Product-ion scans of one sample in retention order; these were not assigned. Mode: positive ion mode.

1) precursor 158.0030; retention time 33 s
<peaks>
mz 78.9972 intens 7
mz 97.0077 intens 44
mz 106.9920 intens 37
mz 125.0026 intens 100
</peaks>

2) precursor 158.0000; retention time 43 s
<peaks>
mz 78.9973 intens 7
mz 84.9599 intens 8
mz 97.0077 intens 45
mz 106.9920 intens 36
mz 125.0026 intens 100
</peaks>

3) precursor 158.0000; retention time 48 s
<peaks>
mz 78.9973 intens 7
mz 84.9599 intens 4
mz 97.0077 intens 43
mz 106.9920 intens 35
mz 125.0026 intens 100
</peaks>

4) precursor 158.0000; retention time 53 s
<peaks>
mz 78.9973 intens 7
mz 97.0078 intens 45
mz 106.9921 intens 37
mz 125.0027 intens 100
</peaks>

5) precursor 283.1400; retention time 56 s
<peaks>
mz 81.0449 intens 7
mz 111.0553 intens 4
mz 122.0714 intens 18
mz 138.0663 intens 100
mz 140.0818 intens 6
mz 255.1456 intens 9
mz 265.0855 intens 5
mz 265.1310 intens 4
mz 283.1380 intens 57
</peaks>

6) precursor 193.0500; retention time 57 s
<peaks>
mz 84.0572 intens 65
mz 87.0264 intens 6
mz 97.0285 intens 17
mz 143.0163 intens 6
mz 147.0475 intens 100
mz 157.0320 intens 3
mz 161.0269 intens 15
mz 193.0529 intens 12
</peaks>

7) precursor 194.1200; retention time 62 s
<peaks>
mz 84.0572 intens 3
mz 85.0605 intens 4
mz 107.0492 intens 4
mz 127.0392 intens 2
mz 135.0441 intens 44
mz 148.0393 intens 1
mz 148.0507 intens 7
mz 162.0297 intens 2
mz 176.0707 intens 2
mz 176.1071 intens 2
mz 194.1179 intens 100
</peaks>

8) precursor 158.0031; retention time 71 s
<peaks>
mz 78.9972 intens 6
mz 97.0077 intens 43
mz 106.9920 intens 35
mz 125.0026 intens 100
</peaks>

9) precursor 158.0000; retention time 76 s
<peaks>
mz 78.9972 intens 7
mz 97.0077 intens 45
mz 106.9920 intens 36
mz 125.0026 intens 100
</peaks>

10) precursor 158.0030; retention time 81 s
<peaks>
mz 78.9973 intens 6
mz 97.0078 intens 43
mz 106.9921 intens 36
mz 125.0027 intens 100
</peaks>

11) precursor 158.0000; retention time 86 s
<peaks>
mz 78.9973 intens 6
mz 97.0077 intens 44
mz 106.9921 intens 36
mz 125.0026 intens 100
</peaks>

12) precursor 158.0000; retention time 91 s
<peaks>
mz 78.9973 intens 6
mz 97.0077 intens 43
mz 106.9920 intens 35
mz 125.0026 intens 100
mz 140.0706 intens 3
</peaks>

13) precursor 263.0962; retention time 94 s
<peaks>
mz 96.0558 intens 16
mz 99.0443 intens 18
mz 115.0211 intens 31
mz 137.0823 intens 100
mz 147.0798 intens 6
mz 149.0824 intens 14
mz 162.0900 intens 13
mz 165.0774 intens 57
mz 175.0876 intens 6
mz 199.0979 intens 6
mz 203.0822 intens 13
mz 222.0697 intens 11
mz 231.0857 intens 6
mz 232.0780 intens 57
mz 233.0859 intens 14
mz 235.1190 intens 27
mz 245.0883 intens 22
</peaks>

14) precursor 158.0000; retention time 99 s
<peaks>
mz 78.9972 intens 6
mz 97.0077 intens 45
mz 98.0601 intens 4
mz 106.9920 intens 36
mz 112.0758 intens 3
mz 125.0026 intens 100
mz 140.0707 intens 5
</peaks>

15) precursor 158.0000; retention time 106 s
<peaks>
mz 78.9973 intens 5
mz 97.0077 intens 43
mz 106.9920 intens 36
mz 112.0759 intens 4
mz 125.0026 intens 100
mz 140.0706 intens 3
</peaks>

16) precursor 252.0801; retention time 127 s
<peaks>
mz 91.0545 intens 2
mz 99.0441 intens 1
mz 113.0168 intens 2
mz 136.0621 intens 1
mz 154.0435 intens 19
mz 188.1068 intens 1
mz 206.0820 intens 1
mz 206.1186 intens 1
mz 216.1041 intens 1
mz 234.0760 intens 2
mz 234.1125 intens 20
mz 234.1497 intens 1
mz 252.0804 intens 100
</peaks>

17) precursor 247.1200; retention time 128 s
<peaks>
mz 215.0894 intens 100
mz 229.1028 intens 5
</peaks>

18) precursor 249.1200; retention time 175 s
<peaks>
mz 188.0944 intens 4
mz 203.1189 intens 6
mz 216.0896 intens 8
mz 231.1131 intens 100
mz 249.1238 intens 46
</peaks>

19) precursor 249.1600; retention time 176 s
<peaks>
mz 99.0442 intens 4
mz 122.0715 intens 6
mz 189.0909 intens 3
mz 203.1210 intens 7
mz 216.0889 intens 7
mz 221.1402 intens 5
mz 231.1133 intens 100
mz 249.1582 intens 35
</peaks>

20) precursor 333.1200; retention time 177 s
<peaks>
mz 217.1043 intens 1
mz 275.1100 intens 28
mz 301.1215 intens 2
mz 315.0980 intens 1
mz 315.1336 intens 1
mz 333.1154 intens 100
</peaks>

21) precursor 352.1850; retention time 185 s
<peaks>
mz 266.1839 intens 100
mz 308.1941 intens 59
</peaks>

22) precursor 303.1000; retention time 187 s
<peaks>
mz 100.1121 intens 6
mz 199.1437 intens 8
mz 231.0842 intens 100
mz 241.1549 intens 7
mz 271.0782 intens 25
</peaks>

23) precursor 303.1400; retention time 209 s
<peaks>
mz 217.1051 intens 28
mz 245.0998 intens 10
mz 303.1408 intens 100
</peaks>

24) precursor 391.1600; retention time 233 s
<peaks>
mz 149.0236 intens 37
mz 167.0339 intens 4
mz 261.1308 intens 12
mz 319.1366 intens 88
mz 333.1520 intens 5
mz 373.1313 intens 3
mz 391.1567 intens 100
</peaks>

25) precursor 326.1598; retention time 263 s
<peaks>
mz 75.0443 intens 16
mz 89.0599 intens 47
mz 95.0856 intens 18
mz 101.0597 intens 10
mz 103.0757 intens 17
mz 113.0597 intens 35
mz 119.0859 intens 9
mz 124.1122 intens 68
mz 133.0859 intens 22
mz 134.0893 intens 9
mz 203.1069 intens 18
mz 248.1287 intens 9
mz 280.1545 intens 18
mz 291.1222 intens 10
mz 308.1144 intens 17
mz 308.1512 intens 23
mz 308.2220 intens 24
mz 326.1628 intens 100
</peaks>

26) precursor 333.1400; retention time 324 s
<peaks>
mz 97.0651 intens 3
mz 101.0599 intens 2
mz 171.1169 intens 2
mz 173.0687 intens 9
mz 197.1326 intens 1
mz 217.0587 intens 46
mz 241.1588 intens 2
mz 269.1172 intens 2
mz 269.1536 intens 1
mz 287.1271 intens 1
mz 297.1497 intens 2
mz 315.1223 intens 2
mz 333.1406 intens 100
</peaks>

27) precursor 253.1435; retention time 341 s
<peaks>
mz 95.0855 intens 18
mz 105.0699 intens 18
mz 107.0856 intens 43
mz 119.0857 intens 24
mz 121.1011 intens 39
mz 123.0804 intens 37
mz 133.1012 intens 24
mz 135.0803 intens 18
mz 147.1170 intens 100
mz 149.0963 intens 21
mz 161.0965 intens 31
mz 175.1119 intens 40
mz 189.1274 intens 38
mz 193.1227 intens 55
mz 207.1381 intens 32
mz 217.1224 intens 34
mz 235.1331 intens 53
mz 253.1418 intens 90
</peaks>

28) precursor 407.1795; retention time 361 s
<peaks>
mz 145.0736 intens 8
mz 157.0835 intens 1
mz 233.0535 intens 10
mz 247.1057 intens 5
mz 291.0950 intens 27
mz 305.1465 intens 8
mz 343.1509 intens 1
mz 349.1365 intens 9
mz 389.1589 intens 2
mz 407.1764 intens 100
</peaks>

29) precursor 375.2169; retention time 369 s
<peaks>
mz 81.0699 intens 5
mz 105.0701 intens 5
mz 107.0857 intens 5
mz 123.0807 intens 12
mz 135.0807 intens 14
mz 151.0756 intens 14
mz 161.0965 intens 6
mz 163.0755 intens 5
mz 167.0703 intens 9
mz 173.1325 intens 5
mz 195.1024 intens 27
mz 207.1386 intens 12
mz 227.1062 intens 5
mz 259.1330 intens 11
mz 283.1693 intens 10
mz 325.1803 intens 12
mz 343.1910 intens 16
mz 375.2205 intens 100
</peaks>

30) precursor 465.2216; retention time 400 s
<peaks>
mz 91.9287 intens 1
mz 97.0647 intens 1
mz 145.0735 intens 7
mz 197.1144 intens 3
mz 215.1254 intens 1
mz 233.0534 intens 9
mz 247.1055 intens 3
mz 291.0951 intens 12
mz 305.1470 intens 10
mz 331.1268 intens 3
mz 349.1375 intens 13
mz 363.1878 intens 3
mz 389.1684 intens 1
mz 405.1880 intens 1
mz 407.1772 intens 1
mz 447.2061 intens 1
mz 447.3419 intens 1
mz 465.2204 intens 100
</peaks>

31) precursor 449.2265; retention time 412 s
<peaks>
mz 173.0685 intens 4
mz 197.1151 intens 6
mz 217.0586 intens 14
mz 255.1567 intens 28
mz 273.1679 intens 4
mz 449.2269 intens 100
</peaks>

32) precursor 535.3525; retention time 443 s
<peaks>
mz 202.1588 intens 18
mz 215.1681 intens 3
mz 216.1752 intens 9
mz 217.1830 intens 11
mz 227.1673 intens 2
mz 230.1538 intens 6
mz 245.1771 intens 16
mz 322.2534 intens 10
mz 340.2656 intens 2
mz 473.3524 intens 32
mz 474.3105 intens 5
mz 489.3499 intens 2
mz 491.3634 intens 72
mz 535.3500 intens 100
</peaks>

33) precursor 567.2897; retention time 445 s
<peaks>
mz 87.0442 intens 1
mz 145.0736 intens 3
mz 183.0993 intens 1
mz 214.0879 intens 1
mz 233.0531 intens 3
mz 241.1410 intens 12
mz 291.0940 intens 3
mz 299.1823 intens 17
mz 305.1475 intens 1
mz 317.1924 intens 5
mz 349.1365 intens 1
mz 349.1758 intens 1
mz 407.2173 intens 5
mz 451.2044 intens 1
mz 465.2573 intens 8
mz 491.2358 intens 1
mz 509.2487 intens 4
mz 567.2893 intens 100
</peaks>

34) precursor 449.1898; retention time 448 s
<peaks>
mz 91.0541 intens 6
mz 145.0738 intens 18
mz 189.0639 intens 3
mz 233.0537 intens 36
mz 291.0945 intens 9
mz 305.1469 intens 31
mz 347.1582 intens 5
mz 349.1376 intens 77
mz 391.1455 intens 4
mz 449.1894 intens 100
</peaks>

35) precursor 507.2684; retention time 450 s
<peaks>
mz 173.0694 intens 2
mz 217.0588 intens 8
mz 255.1568 intens 11
mz 271.1510 intens 2
mz 313.1982 intens 30
mz 331.2091 intens 4
mz 407.1789 intens 3
mz 489.3066 intens 1
mz 507.2686 intens 100
</peaks>

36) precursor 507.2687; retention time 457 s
<peaks>
mz 101.0594 intens 1
mz 155.0387 intens 1
mz 173.0684 intens 2
mz 217.0589 intens 7
mz 255.1570 intens 12
mz 293.2371 intens 1
mz 313.1974 intens 25
mz 331.2108 intens 2
mz 507.2684 intens 100
</peaks>

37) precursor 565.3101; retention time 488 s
<peaks>
mz 155.0684 intens 2
mz 173.0687 intens 2
mz 217.0586 intens 5
mz 233.0536 intens 2
mz 255.1569 intens 4
mz 313.1981 intens 14
mz 329.1934 intens 3
mz 371.2411 intens 35
mz 389.2514 intens 6
mz 465.2209 intens 1
mz 547.3401 intens 2
mz 565.3085 intens 100
</peaks>

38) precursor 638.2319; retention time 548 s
<peaks>
mz 86.0966 intens 14
mz 104.1071 intens 11
mz 124.9999 intens 7
mz 184.0736 intens 100
</peaks>

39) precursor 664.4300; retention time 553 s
<peaks>
mz 86.0966 intens 4
mz 125.0001 intens 1
mz 184.0736 intens 29
mz 545.3660 intens 5
mz 561.3611 intens 2
mz 603.4092 intens 15
mz 621.4204 intens 1
mz 664.4259 intens 100
</peaks>

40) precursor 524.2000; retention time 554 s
<peaks>
mz 214.1593 intens 10
mz 216.1753 intens 1
mz 228.1745 intens 1
mz 229.1828 intens 16
mz 230.1906 intens 1
mz 242.1902 intens 1
mz 256.2061 intens 10
mz 270.2217 intens 1
mz 338.2855 intens 1
mz 382.2734 intens 1
mz 396.2906 intens 1
mz 524.2027 intens 100
</peaks>

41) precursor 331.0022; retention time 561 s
<peaks>
mz 98.9843 intens 100
mz 174.9927 intens 6
mz 176.9894 intens 11
mz 267.0907 intens 8
</peaks>

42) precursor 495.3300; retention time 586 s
<peaks>
mz 86.0966 intens 11
mz 124.9999 intens 6
mz 184.0736 intens 100
mz 185.0771 intens 26
</peaks>

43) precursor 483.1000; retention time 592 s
<peaks>
mz 103.0755 intens 4
mz 117.0547 intens 13
mz 155.0105 intens 15
mz 197.0213 intens 3
mz 253.0475 intens 4
mz 311.2563 intens 4
mz 355.1886 intens 100
mz 483.1019 intens 7
</peaks>

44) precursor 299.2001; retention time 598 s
<peaks>
mz 95.0492 intens 38
mz 105.0700 intens 57
mz 107.0856 intens 40
mz 119.0857 intens 91
mz 121.1012 intens 46
mz 131.0857 intens 62
mz 143.0857 intens 55
mz 145.1013 intens 42
mz 147.1170 intens 45
mz 156.0936 intens 40
mz 157.1015 intens 63
mz 159.0807 intens 40
mz 171.1171 intens 100
mz 189.1276 intens 60
mz 197.1326 intens 48
mz 199.1483 intens 43
mz 207.1385 intens 36
mz 299.1972 intens 76
</peaks>

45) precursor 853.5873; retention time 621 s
<peaks>
mz 86.0966 intens 14
mz 125.0003 intens 5
mz 184.0735 intens 95
mz 185.0772 intens 9
mz 853.5887 intens 100
</peaks>

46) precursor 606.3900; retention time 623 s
<peaks>
mz 89.0599 intens 1
mz 101.0598 intens 1
mz 103.0756 intens 2
mz 117.0911 intens 2
mz 167.0817 intens 1
mz 184.0740 intens 1
mz 447.3507 intens 1
mz 575.3802 intens 1
mz 575.8779 intens 1
mz 584.3621 intens 1
mz 606.3954 intens 100
</peaks>

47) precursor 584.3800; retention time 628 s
<peaks>
mz 101.0599 intens 1
mz 103.0754 intens 1
mz 117.0912 intens 1
mz 562.3406 intens 1
mz 584.3828 intens 100
</peaks>

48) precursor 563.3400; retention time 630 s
<peaks>
mz 103.0755 intens 31
mz 117.0911 intens 29
mz 145.0735 intens 41
mz 197.1148 intens 39
mz 233.0542 intens 48
mz 255.1567 intens 100
mz 313.1979 intens 62
mz 363.1899 intens 33
mz 429.2830 intens 50
mz 454.2790 intens 35
mz 483.2999 intens 33
mz 512.3189 intens 48
</peaks>

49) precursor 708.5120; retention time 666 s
<peaks>
mz 327.0783 intens 14
mz 383.1409 intens 35
mz 439.2037 intens 56
mz 440.2091 intens 7
mz 441.2118 intens 6
mz 495.2661 intens 100
mz 496.2720 intens 9
mz 497.2715 intens 9
mz 519.4429 intens 3
mz 551.3298 intens 53
mz 553.3345 intens 4
mz 607.3922 intens 53
mz 609.4005 intens 7
mz 663.4559 intens 41
mz 665.4652 intens 8
</peaks>

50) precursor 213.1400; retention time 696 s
<peaks>
mz 129.0480 intens 20
mz 131.0274 intens 5
mz 145.0429 intens 35
mz 147.0217 intens 4
mz 179.0999 intens 7
mz 195.1313 intens 20
mz 197.1105 intens 11
mz 213.1420 intens 100
</peaks>

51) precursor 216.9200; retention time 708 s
<peaks>
mz 80.9481 intens 100
mz 90.9767 intens 30
mz 107.9668 intens 4
</peaks>

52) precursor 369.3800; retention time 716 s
<peaks>
mz 324.3261 intens 100
mz 369.3839 intens 59
</peaks>

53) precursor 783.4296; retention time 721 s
<peaks>
mz 270.9848 intens 13
mz 273.1805 intens 5
mz 288.9971 intens 2
mz 329.0279 intens 14
mz 555.2214 intens 50
mz 783.4301 intens 100
</peaks>

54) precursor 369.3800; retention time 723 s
<peaks>
mz 324.3261 intens 100
mz 369.3839 intens 59
</peaks>

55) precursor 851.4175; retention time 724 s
<peaks>
mz 270.9856 intens 7
mz 273.1794 intens 4
mz 329.0267 intens 11
mz 555.2216 intens 41
mz 783.4310 intens 100
</peaks>

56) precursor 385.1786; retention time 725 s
<peaks>
mz 324.3263 intens 100
mz 385.1781 intens 86
</peaks>

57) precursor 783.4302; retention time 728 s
<peaks>
mz 198.9639 intens 2
mz 270.9857 intens 11
mz 273.1798 intens 6
mz 286.9799 intens 2
mz 288.9962 intens 3
mz 329.0277 intens 17
mz 453.2843 intens 2
mz 555.2217 intens 50
mz 783.4310 intens 100
</peaks>

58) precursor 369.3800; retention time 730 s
<peaks>
mz 324.3261 intens 100
mz 369.3839 intens 66
</peaks>

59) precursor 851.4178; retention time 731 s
<peaks>
mz 270.9855 intens 8
mz 273.1802 intens 4
mz 329.0277 intens 10
mz 555.2215 intens 41
mz 783.4312 intens 100
</peaks>

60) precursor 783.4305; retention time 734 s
<peaks>
mz 198.9648 intens 2
mz 270.9859 intens 11
mz 273.1802 intens 5
mz 286.9808 intens 2
mz 288.9958 intens 3
mz 329.0279 intens 16
mz 453.2816 intens 2
mz 555.2217 intens 52
mz 783.4311 intens 100
</peaks>

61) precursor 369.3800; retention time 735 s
<peaks>
mz 324.3261 intens 100
mz 369.3839 intens 58
</peaks>

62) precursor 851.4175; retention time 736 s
<peaks>
mz 270.9857 intens 8
mz 273.1801 intens 5
mz 329.0279 intens 12
mz 555.2215 intens 43
mz 783.4309 intens 100
</peaks>

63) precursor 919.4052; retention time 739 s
<peaks>
mz 148.9257 intens 14
mz 270.9851 intens 10
mz 273.1795 intens 4
mz 329.0276 intens 11
mz 345.0231 intens 8
mz 555.2217 intens 45
mz 783.4304 intens 100
</peaks>

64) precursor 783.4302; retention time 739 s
<peaks>
mz 198.9642 intens 2
mz 270.9858 intens 10
mz 273.1799 intens 6
mz 288.9961 intens 3
mz 329.0276 intens 15
mz 555.2216 intens 50
mz 783.4311 intens 100
</peaks>

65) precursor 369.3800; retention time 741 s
<peaks>
mz 324.3262 intens 100
mz 369.3839 intens 64
</peaks>

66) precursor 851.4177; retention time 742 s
<peaks>
mz 270.9857 intens 9
mz 273.1797 intens 6
mz 329.0278 intens 13
mz 555.2217 intens 46
mz 783.4308 intens 100
</peaks>

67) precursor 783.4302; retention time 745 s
<peaks>
mz 198.9640 intens 2
mz 270.9857 intens 12
mz 273.1800 intens 7
mz 286.9796 intens 2
mz 288.9967 intens 2
mz 329.0276 intens 16
mz 555.2216 intens 53
mz 783.4310 intens 100
</peaks>

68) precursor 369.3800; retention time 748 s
<peaks>
mz 324.3260 intens 100
mz 369.3838 intens 62
</peaks>

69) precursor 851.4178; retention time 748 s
<peaks>
mz 270.9857 intens 7
mz 273.1800 intens 4
mz 329.0272 intens 10
mz 555.2213 intens 37
mz 783.4308 intens 100
</peaks>

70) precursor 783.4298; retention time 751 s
<peaks>
mz 198.9644 intens 3
mz 270.9857 intens 14
mz 273.1798 intens 9
mz 286.9807 intens 2
mz 288.9960 intens 4
mz 329.0275 intens 21
mz 555.2214 intens 58
mz 783.4307 intens 100
</peaks>

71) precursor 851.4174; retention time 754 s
<peaks>
mz 270.9853 intens 7
mz 273.1793 intens 4
mz 329.0277 intens 11
mz 555.2213 intens 41
mz 783.4308 intens 100
</peaks>

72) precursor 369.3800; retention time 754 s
<peaks>
mz 324.3261 intens 100
mz 369.3838 intens 61
</peaks>

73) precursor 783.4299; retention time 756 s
<peaks>
mz 198.9642 intens 2
mz 270.9859 intens 11
mz 273.1802 intens 6
mz 288.9967 intens 3
mz 329.0276 intens 15
mz 555.2214 intens 54
mz 783.4310 intens 100
</peaks>

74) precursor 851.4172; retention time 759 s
<peaks>
mz 270.9860 intens 6
mz 273.1791 intens 4
mz 329.0275 intens 11
mz 555.2218 intens 41
mz 783.4310 intens 100
</peaks>

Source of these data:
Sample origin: Pseudo-nitzschia subpacifica
Acquired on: Q-Exactive
Preparation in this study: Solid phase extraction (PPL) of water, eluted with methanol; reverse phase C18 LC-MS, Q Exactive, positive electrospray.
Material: culture dissolved organic matter
Extract: unfiltered
Dataset: Pseudonitzschia Metabolomes
